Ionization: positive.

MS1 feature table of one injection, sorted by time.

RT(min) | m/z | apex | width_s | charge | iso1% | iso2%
5.44 | 647.161 | 1.6e1 | 7 | - | - | -
5.44 | 391.309 | 1.2e1 | 15 | - | - | -
5.44 | 505.237 | 8.1e0 | 9 | - | - | -
5.46 | 541.229 | 2.3e1 | 6 | - | - | -
5.46 | 147.955 | 2.0e1 | 6 | - | - | -
5.46 | 313.919 | 9.1e0 | 12 | - | - | -
5.46 | 604.241 | 5.1e0 | 6 | - | - | -
5.48 | 182.974 | 1.8e1 | 15 | - | - | -
5.48 | 579.217 | 1.4e1 | 9 | - | - | -
5.48 | 103.974 | 1.4e1 | 9 | - | - | -
5.48 | 155.981 | 1.0e1 | 22 | - | - | -
5.49 | 128.961 | 1.9e1 | 8 | - | - | -
5.51 | 145.938 | 1.5e1 | 7 | - | - | -
5.53 | 298.110 | 1.1e1 | 15 | - | - | -
5.54 | 153.969 | 1.2e1 | 16 | - | - | -
5.59 | 130.976 | 2.1e1 | 23 | - | - | -
5.59 | 383.132 | 4.1e0 | 6 | - | - | -
5.61 | 114.974 | 2.2e1 | 19 | - | - | -
5.61 | 157.000 | 1.1e1 | 12 | - | - | -
5.63 | 128.960 | 2.1e1 | 6 | - | - | -
5.65 | 108.970 | 1.9e1 | 23 | - | - | -
5.65 | 236.181 | 1.2e1 | 5 | - | - | -
5.66 | 139.999 | 3.3e1 | 38 | - | - | -
5.66 | 112.025 | 2.3e1 | 4 | - | - | -
5.66 | 179.005 | 1.8e1 | 7 | - | - | -
5.66 | 100.965 | 1.8e1 | 37 | - | - | -
5.66 | 116.977 | 1.5e1 | 28 | - | - | -
5.66 | 103.969 | 9.1e0 | 5 | - | - | -
5.68 | 191.156 | 3.1e1 | 7 | - | - | -
5.68 | 109.977 | 1.6e1 | 13 | - | - | -
5.70 | 223.076 | 1.5e1 | 12 | - | - | -
5.70 | 189.942 | 1.2e1 | 4 | - | - | -
5.70 | 236.189 | 1.1e1 | 8 | - | - | -
5.70 | 525.397 | 8.1e0 | 8 | - | - | -
5.71 | 185.997 | 1.2e1 | 9 | - | - | -
5.71 | 124.970 | 1.1e1 | 11 | - | - | -
5.71 | 153.140 | 1.0e1 | 7 | - | - | -
5.71 | 409.013 | 9.1e0 | 6 | - | - | -
5.73 | 302.878 | 1.3e1 | 8 | - | - | -
5.73 | 298.868 | 7.1e0 | 10 | - | - | -
